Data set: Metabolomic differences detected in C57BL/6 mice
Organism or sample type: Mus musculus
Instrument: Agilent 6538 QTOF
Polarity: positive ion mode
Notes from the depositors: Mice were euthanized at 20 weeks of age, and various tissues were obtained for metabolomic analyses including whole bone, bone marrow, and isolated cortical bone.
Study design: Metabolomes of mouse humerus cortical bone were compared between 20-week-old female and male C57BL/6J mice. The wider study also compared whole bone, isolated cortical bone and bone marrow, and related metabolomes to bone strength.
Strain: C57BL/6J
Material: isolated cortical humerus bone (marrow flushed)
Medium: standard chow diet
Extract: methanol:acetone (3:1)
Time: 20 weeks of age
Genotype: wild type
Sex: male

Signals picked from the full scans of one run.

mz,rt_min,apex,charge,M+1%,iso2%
884.971,4.32,2.7e3,-,-,-
693.019,4.32,2.7e3,-,-,-
823.853,4.32,2.4e3,-,-,-
1202.903,4.32,2.4e3,-,-,-
906.952,4.32,2.4e3,-,-,-
776.064,4.32,2.3e3,-,-,-
1089.034,4.32,2.3e3,-,-,-
1107.005,4.32,2.2e3,-,-,-
964.023,4.32,1.8e3,-,-,-
1187.931,4.32,1.7e3,-,-,-
1150.975,4.32,1.7e3,-,-,-
1218.882,4.32,1.6e3,-,-,-
1172.954,4.32,1.5e3,-,-,-
751.955,4.34,1.2e4,-,-,-
473.942,4.34,1.1e4,-,-,-
757.966,4.34,7.7e3,1,29,42
882.974,4.34,5.1e3,-,-,-
878.966,4.34,4.3e3,-,-,-
849.866,4.34,4.2e3,-,-,-
908.915,4.34,3.9e3,-,-,-
606.954,4.34,3.8e3,-,-,-
731.967,4.34,3.4e3,-,-,-
1045.938,4.34,3.1e3,-,-,-
1069.917,4.34,2.8e3,-,-,-
1025.957,4.34,2.5e3,-,-,-
1214.923,4.34,2.4e3,-,-,-
917.926,4.34,2.2e3,1,81,-
907.441,4.34,2.1e3,-,-,-
1262.841,4.34,2.1e3,-,-,-
793.904,4.34,2.0e3,-,-,-
920.928,4.36,1.3e4,1,26,42
588.985,4.36,8.5e3,-,-,-
1083.900,4.36,5.2e3,-,-,-
1067.923,4.36,4.4e3,-,-,-
877.971,4.36,3.5e3,-,-,-
863.414,4.36,3.4e3,-,-,-
1101.872,4.36,3.0e3,-,-,-
1246.869,4.36,3.0e3,-,-,-
718.845,4.36,2.7e3,-,-,-
1051.948,4.36,2.5e3,-,-,-
980.887,4.36,2.3e3,-,-,-
1157.829,4.36,2.0e3,-,-,-
448.041,4.36,1.9e3,-,-,-
904.956,4.39,5.6e3,1,37,-
684.895,4.39,5.1e3,-,-,-
847.867,4.39,4.9e3,-,-,-
702.868,4.39,4.3e3,-,-,-
831.899,4.39,4.1e3,-,-,-
996.859,4.39,4.1e3,-,-,-
978.889,4.39,3.1e3,-,-,-
521.935,4.39,2.8e3,-,-,-
1141.857,4.39,2.4e3,-,-,-
1232.895,4.39,2.0e3,-,-,-
744.858,4.39,2.0e3,-,-,-
370.175,4.41,1.2e4,2,37,-
654.379,4.41,8.3e3,2,63,-
333.950,4.41,5.6e3,-,-,-
553.881,4.41,5.6e3,-,-,-
130.155,4.41,3.6e3,-,-,-
317.978,4.41,3.5e3,-,-,-
863.843,4.41,3.2e3,-,-,-
686.899,4.41,3.1e3,-,-,-
716.851,4.41,3.1e3,-,-,-
694.934,4.41,2.9e3,-,-,-
531.962,4.41,2.8e3,-,-,-
1026.813,4.41,2.6e3,-,-,-
857.897,4.41,2.4e3,-,-,-
378.160,4.41,2.3e3,-,-,-
1301.743,4.41,2.3e3,-,-,-
283.049,4.41,2.2e3,-,-,-
422.854,4.41,1.9e3,-,-,-
371.172,4.41,1.9e3,-,-,-
612.364,4.41,1.8e3,-,-,-
1159.832,4.41,1.7e3,-,-,-
565.903,4.41,1.7e3,-,-,-
670.356,4.43,1.2e4,2,91,-
537.906,4.43,6.7e3,1,21,-
406.881,4.43,5.4e3,-,-,-
563.903,4.43,4.4e3,-,-,-
710.904,4.43,4.3e3,-,-,-
408.875,4.43,3.4e3,-,-,-
521.927,4.43,3.2e3,-,-,-
785.344,4.43,3.1e3,-,-,-
605.892,4.43,3.0e3,-,-,-
615.923,4.43,2.8e3,-,-,-
762.914,4.43,2.8e3,-,-,-
905.836,4.43,2.0e3,-,-,-
742.856,4.43,2.0e3,-,-,-
836.851,4.43,1.7e3,-,-,-
891.851,4.43,1.7e3,-,-,-
623.864,4.43,1.6e3,-,-,-
841.922,4.43,1.5e3,-,-,-
390.912,4.46,6.4e3,-,-,-
547.930,4.46,5.5e3,-,-,-
374.934,4.46,4.4e3,-,-,-
741.378,4.46,4.4e3,-,-,-
694.925,4.46,3.2e3,-,-,-
699.875,4.46,3.1e3,-,-,-
392.902,4.46,3.0e3,-,-,-
615.915,4.46,3.0e3,-,-,-
579.879,4.46,2.8e3,-,-,-
778.885,4.46,2.7e3,-,-,-
621.867,4.46,2.6e3,-,-,-
768.863,4.46,2.3e3,-,-,-
144.079,4.46,2.1e3,-,-,-
402.934,4.46,2.1e3,-,-,-
701.873,4.46,2.0e3,-,-,-
794.865,4.46,2.0e3,-,-,-
198.125,4.46,2.0e3,-,-,-
889.849,4.46,1.8e3,-,-,-
784.837,4.46,1.7e3,-,-,-
400.939,4.48,1.1e4,-,-,-
757.353,4.48,8.3e3,1,43,-
416.910,4.48,8.2e3,-,-,-
384.967,4.48,6.1e3,-,-,-
226.152,4.48,4.4e3,-,-,-
484.899,4.48,3.9e3,-,-,-
468.928,4.48,3.6e3,-,-,-
631.890,4.48,3.0e3,-,-,-
418.908,4.48,2.5e3,-,-,-
683.903,4.48,2.0e3,-,-,-
474.866,4.48,2.0e3,-,-,-
594.865,4.48,1.9e3,-,-,-
852.823,4.48,1.7e3,-,-,-
909.794,4.48,1.6e3,-,-,-
972.824,4.48,1.5e3,-,-,-
851.833,4.48,1.5e3,-,-,-
668.367,4.50,7.6e3,2,65,-
164.139,4.50,3.7e3,-,-,-
689.855,4.50,2.5e3,-,-,-
652.397,4.50,2.5e3,2,75,-
636.847,4.50,2.3e3,-,-,-
542.854,4.50,2.1e3,-,-,-
295.930,4.50,2.1e3,-,-,-
458.898,4.50,2.1e3,-,-,-
500.874,4.50,2.0e3,-,-,-
382.181,4.50,1.7e3,-,-,-
245.133,4.50,1.5e3,-,-,-
660.380,4.52,6.4e3,1,46,-
552.883,4.52,3.4e3,-,-,-
226.948,4.52,2.9e3,-,-,-
536.906,4.52,2.7e3,-,-,-
135.102,4.52,2.6e3,-,-,-
604.899,4.52,2.5e3,-,-,-
237.966,4.52,2.3e3,-,-,-
738.455,4.52,2.2e3,2,96,-
339.900,4.52,2.1e3,-,-,-
661.882,4.52,2.0e3,-,-,-
525.891,4.52,1.9e3,-,-,-
704.834,4.52,1.9e3,-,-,-
814.805,4.52,1.8e3,-,-,-
935.797,4.52,1.4e3,-,-,-
323.928,4.52,1.4e3,-,-,-
893.809,4.52,1.4e3,-,-,-
659.317,4.52,1.4e3,-,-,-
321.928,4.55,9.6e3,-,-,-
793.542,4.55,3.8e3,-,-,-
253.945,4.55,3.6e3,-,-,-
285.888,4.55,3.3e3,-,-,-
261.128,4.55,3.2e3,-,-,-
311.904,4.55,2.8e3,-,-,-
746.444,4.55,2.5e3,-,-,-
232.891,4.55,2.4e3,-,-,-
389.916,4.55,2.2e3,-,-,-
489.852,4.55,1.8e3,-,-,-
678.828,4.55,1.6e3,-,-,-
337.902,4.57,9.4e3,-,-,-
137.110,4.57,8.5e3,-,-,-
786.494,4.57,5.5e3,-,-,-
305.957,4.57,5.0e3,-,-,-
676.393,4.57,4.1e3,2,96,-
353.877,4.57,4.1e3,-,-,-
541.866,4.57,2.4e3,-,-,-
568.861,4.57,2.1e3,-,-,-
667.810,4.57,2.0e3,-,-,-
343.848,4.57,2.0e3,-,-,-
610.842,4.57,1.9e3,-,-,-
462.855,4.57,1.9e3,-,-,-
272.178,4.57,1.8e3,-,-,-
470.028,4.57,1.8e3,-,-,-
830.776,4.57,1.4e3,-,-,-
509.260,4.57,1.4e3,-,-,-
112.891,4.59,1.2e4,-,-,-
242.922,4.59,7.4e3,-,-,-
269.917,4.59,4.7e3,-,-,-
107.070,4.59,4.3e3,-,-,-
465.215,4.59,3.1e3,-,-,-
473.874,4.59,2.8e3,-,-,-
907.439,4.59,2.5e3,-,-,-
473.200,4.59,2.5e3,-,-,-
732.927,4.59,1.8e3,-,-,-
174.934,4.59,1.7e3,-,-,-
421.860,4.59,1.6e3,-,-,-
684.376,4.61,1.2e4,2,71,-
111.088,4.61,6.8e3,-,-,-
693.871,4.61,3.8e3,-,-,-
394.869,4.61,2.3e3,-,-,-
405.892,4.61,2.0e3,-,-,-
599.259,4.61,1.4e3,-,-,-
422.968,4.64,2.8e3,-,-,-
486.003,4.64,2.1e3,-,-,-
726.361,4.64,1.5e3,-,-,-
393.185,4.66,7.5e3,-,-,-
401.176,4.66,6.5e3,-,-,-
354.977,4.66,6.0e3,-,-,-
343.983,4.66,4.4e3,-,-,-
829.373,4.66,2.8e3,-,-,-
275.973,4.66,2.7e3,-,-,-
721.897,4.66,1.8e3,-,-,-
397.098,4.66,1.7e3,-,-,-
674.405,4.66,1.4e3,-,-,-
339.003,4.68,8.5e3,-,-,-
690.376,4.68,6.7e3,2,77,-
323.033,4.68,5.4e3,-,-,-
329.087,4.68,5.3e3,-,-,-
343.958,4.68,4.3e3,-,-,-
413.070,4.68,3.8e3,-,-,-
115.048,4.68,3.7e3,-,-,-
265.031,4.68,3.7e3,-,-,-
168.156,4.68,3.4e3,-,-,-
249.058,4.68,2.6e3,-,-,-
281.005,4.68,2.6e3,-,-,-
158.114,4.68,2.3e3,-,-,-
768.959,4.68,2.1e3,-,-,-
159.086,4.68,2.1e3,-,-,-
205.093,4.68,1.9e3,-,-,-
501.972,4.68,1.7e3,-,-,-
393.688,4.68,1.6e3,-,-,-
114.062,4.71,1.3e4,-,-,-
222.164,4.71,9.0e3,-,-,-
345.061,4.71,7.1e3,-,-,-
200.064,4.71,7.0e3,-,-,-
316.206,4.71,6.1e3,-,-,-
146.056,4.71,6.0e3,-,-,-
261.083,4.71,5.8e3,-,-,-
682.394,4.71,5.0e3,2,73,-
361.038,4.71,4.7e3,-,-,-
144.079,4.71,3.4e3,-,-,-
184.089,4.71,3.3e3,-,-,-
292.208,4.71,3.3e3,-,-,-
239.099,4.71,3.2e3,-,-,-
760.467,4.71,1.9e3,-,-,-
359.928,4.71,1.8e3,-,-,-
356.979,4.71,1.7e3,-,-,-
107.045,4.73,1.3e4,-,-,-
288.174,4.73,1.3e4,-,-,-
131.046,4.73,7.4e3,-,-,-
776.548,4.73,6.5e3,-,-,-
801.379,4.73,5.8e3,-,-,-
774.534,4.73,5.3e3,1,44,-
231.164,4.73,4.7e3,-,-,-
706.894,4.73,4.7e3,2,68,-
299.037,4.73,4.4e3,-,-,-
338.247,4.73,4.1e3,-,-,-
283.066,4.73,3.6e3,-,-,-
798.527,4.73,3.6e3,-,-,-
149.055,4.73,3.1e3,-,-,-
230.155,4.73,3.1e3,-,-,-
429.048,4.73,2.8e3,-,-,-
796.513,4.73,2.2e3,1,53,-
360.232,4.73,2.1e3,-,-,-
698.404,4.73,1.8e3,-,-,-
721.383,4.73,1.6e3,-,-,-
420.169,4.73,1.6e3,-,-,-
119.048,4.75,1.3e4,-,-,-
304.147,4.75,9.2e3,1,26,-
257.990,4.75,9.1e3,-,-,-
182.075,4.75,8.9e3,-,-,-
748.516,4.75,8.6e3,1,57,-
770.503,4.75,8.0e3,1,53,-
147.041,4.75,7.6e3,-,-,-
118.082,4.75,5.4e3,-,-,-
116.102,4.75,4.3e3,-,-,-
772.512,4.75,4.2e3,1,41,-
244.148,4.75,3.1e3,-,-,-
259.993,4.75,2.8e3,-,-,-
208.112,4.75,2.4e3,-,-,-
241.147,4.75,2.4e3,-,-,-
243.991,4.75,2.3e3,-,-,-
714.376,4.77,1.3e4,2,75,-
724.516,4.77,6.7e3,1,56,-
831.497,4.77,5.6e3,1,72,-
178.020,4.77,5.4e3,-,-,-
746.501,4.77,5.3e3,-,-,-
752.547,4.77,5.3e3,1,51,-
909.536,4.77,4.4e3,1,55,-
812.503,4.77,3.6e3,-,-,-
810.492,4.77,3.3e3,1,53,-
925.509,4.77,3.3e3,1,50,-
947.489,4.77,3.0e3,1,69,-
683.494,4.77,3.0e3,-,-,-
241.152,4.77,2.7e3,-,-,-
171.182,4.77,2.5e3,-,-,-
931.513,4.77,2.2e3,-,-,-
838.522,4.77,1.9e3,-,-,-
214.136,4.77,1.9e3,-,-,-
790.527,4.80,1.0e4,1,60,-
509.080,4.80,9.6e3,-,-,-
354.244,4.80,9.4e3,1,24,-
471.122,4.80,7.0e3,-,-,-
706.395,4.80,6.7e3,1,48,-
487.100,4.80,5.2e3,-,-,-
852.477,4.80,4.8e3,1,51,-
493.105,4.80,4.4e3,-,-,-
750.535,4.80,4.1e3,1,66,-
868.452,4.80,3.9e3,1,45,44
836.509,4.80,3.7e3,1,45,-
377.984,4.80,2.7e3,-,-,-
809.472,4.80,2.0e3,-,-,-
963.466,4.80,1.8e3,-,-,-
764.510,4.82,1.3e4,1,51,-
786.494,4.82,1.1e4,1,44,-
768.544,4.82,9.2e3,1,49,-
802.472,4.82,8.3e3,1,48,-
788.505,4.82,6.9e3,1,46,-
376.221,4.82,6.2e3,-,-,-
453.164,4.82,4.3e3,-,-,-
828.482,4.82,4.2e3,1,53,-
826.471,4.82,3.1e3,-,-,-
824.452,4.82,2.9e3,-,-,-
487.223,4.82,2.3e3,-,-,-
310.052,4.84,9.5e3,-,-,-
134.093,4.84,8.0e3,-,-,-
326.028,4.84,6.8e3,-,-,-
332.034,4.84,5.9e3,-,-,-
766.521,4.84,5.7e3,-,-,-
453.157,4.84,4.8e3,-,-,-
804.483,4.84,3.7e3,-,-,-
563.110,4.84,3.2e3,-,-,-
365.978,4.84,2.8e3,-,-,-
728.547,4.84,2.2e3,-,-,-
232.891,4.84,2.0e3,-,-,-
190.011,4.84,1.5e3,-,-,-
363.978,4.86,1.0e4,-,-,-
579.084,4.86,9.1e3,-,-,-
740.517,4.86,3.4e3,-,-,-
315.014,4.86,3.3e3,-,-,-
647.069,4.86,3.3e3,-,-,-
144.133,4.86,3.3e3,-,-,-
227.966,4.86,2.2e3,-,-,-
790.967,4.86,2.1e3,-,-,-
636.110,4.86,2.0e3,-,-,-
700.519,4.86,1.7e3,-,-,-
743.397,4.86,1.6e3,-,-,-
270.060,4.86,1.6e3,-,-,-
844.455,4.86,1.6e3,-,-,-
233.146,4.86,1.5e3,-,-,-
423.183,4.89,1.3e4,-,-,-
789.433,4.89,1.0e4,-,-,-
406.214,4.89,8.4e3,2,42,-
121.086,4.89,7.9e3,-,-,-
595.052,4.89,6.8e3,1,30,-
744.545,4.89,5.1e3,1,34,-
663.046,4.89,4.7e3,-,-,-
276.869,4.89,4.6e3,-,-,-
423.691,4.89,4.0e3,-,-,-
679.019,4.89,3.6e3,-,-,-
782.500,4.89,2.9e3,1,49,-
611.031,4.89,2.8e3,-,-,-
740.507,4.89,2.5e3,-,-,-
788.671,4.89,2.2e3,-,-,-
394.869,4.89,2.1e3,-,-,-
742.525,4.89,1.8e3,-,-,-
308.016,4.89,1.7e3,-,-,-
116.887,4.89,1.7e3,-,-,-
756.722,4.89,1.6e3,-,-,-
420.247,4.89,1.5e3,-,-,-
672.762,4.89,1.5e3,-,-,-
452.824,4.89,1.4e3,-,-,-
114.891,4.91,1.3e4,-,-,-
258.896,4.91,1.2e4,-,-,-
264.839,4.91,9.0e3,-,-,-
165.962,4.91,8.3e3,-,-,-
190.908,4.91,8.1e3,-,-,-
248.866,4.91,4.9e3,-,-,-
712.899,4.91,4.8e3,-,-,-
114.088,4.91,4.7e3,-,-,-
478.830,4.91,4.2e3,-,-,-
353.877,4.91,3.6e3,-,-,-
728.406,4.91,3.0e3,-,-,-
149.991,4.91,2.5e3,-,-,-
698.762,4.91,2.4e3,-,-,-
468.800,4.91,2.2e3,-,-,-
746.691,4.91,2.1e3,-,-,-
730.717,4.91,2.0e3,-,-,-
260.892,4.91,2.0e3,-,-,-
317.909,4.91,1.9e3,-,-,-
782.724,4.91,1.9e3,-,-,-
766.752,4.91,1.8e3,-,-,-
858.657,4.91,1.7e3,-,-,-
966.627,4.91,1.6e3,-,-,-
546.815,4.91,1.6e3,-,-,-
830.655,4.91,1.6e3,-,-,-
924.643,4.91,1.5e3,-,-,-
636.725,4.91,1.5e3,-,-,-
716.515,4.91,1.5e3,-,-,-
736.396,4.93,8.9e3,2,71,-
290.843,4.93,8.5e3,-,-,-
206.880,4.93,8.4e3,-,-,-
330.104,4.93,8.3e3,-,-,-
